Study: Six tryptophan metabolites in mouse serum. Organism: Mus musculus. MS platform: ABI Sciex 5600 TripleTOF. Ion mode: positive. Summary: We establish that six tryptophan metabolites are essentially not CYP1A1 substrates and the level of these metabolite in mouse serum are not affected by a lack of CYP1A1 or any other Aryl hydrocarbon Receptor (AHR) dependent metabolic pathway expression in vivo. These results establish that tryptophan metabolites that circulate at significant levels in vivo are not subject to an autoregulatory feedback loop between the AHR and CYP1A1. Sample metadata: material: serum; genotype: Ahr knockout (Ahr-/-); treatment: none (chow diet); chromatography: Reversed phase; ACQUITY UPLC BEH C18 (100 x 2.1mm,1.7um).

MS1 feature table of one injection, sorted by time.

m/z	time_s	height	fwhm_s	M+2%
775.6052	803	1.2e3	10	-
848.6143	803	1.1e3	23	-
563.3715	803	9.6e2	16	-
395.2393	803	9.6e2	16	-
403.2408	803	8.1e2	26	-
603.5326	803	7.2e2	31	-
771.6000	803	6.7e2	44	-
311.2200	803	6.2e2	34	-
124.0861	803	5.9e2	28	-
825.6147	806	1.0e3	18	-
833.6499	806	9.9e2	26	-
858.5947	806	9.2e2	23	-
566.4496	806	7.7e2	23	-
832.5807	806	4.6e2	26	-
755.5767	808	8.1e2	47	-
730.5703	808	8.0e2	18	-
333.2059	808	6.2e2	26	-
84.9939	808	4.6e2	57	-
823.6362	808	4.4e2	16	-
590.8910	811	9.4e2	10	-
777.5647	811	9.0e2	23	-
524.3687	813	1.2e3	31	-
538.3497	813	1.0e3	13	-
421.7655	813	9.1e2	18	-
122.0958	813	8.9e2	101	-
549.3718	813	8.3e2	13	-
492.3091	813	7.6e2	13	-
846.5959	813	7.3e2	13	-
435.7715	813	6.4e2	10	-
826.6219	813	5.6e2	23	-
822.5978	816	9.5e2	26	-
550.3449	816	4.1e2	16	-
319.2256	819	1.2e3	16	-
506.3625	819	1.0e3	26	-
435.2731	819	7.1e2	23	-
391.3328	819	7.0e2	28	-
641.9206	821	1.1e3	13	-
493.3028	821	6.3e2	23	-
820.6198	824	1.2e3	34	-
385.2727	824	1.2e3	26	-
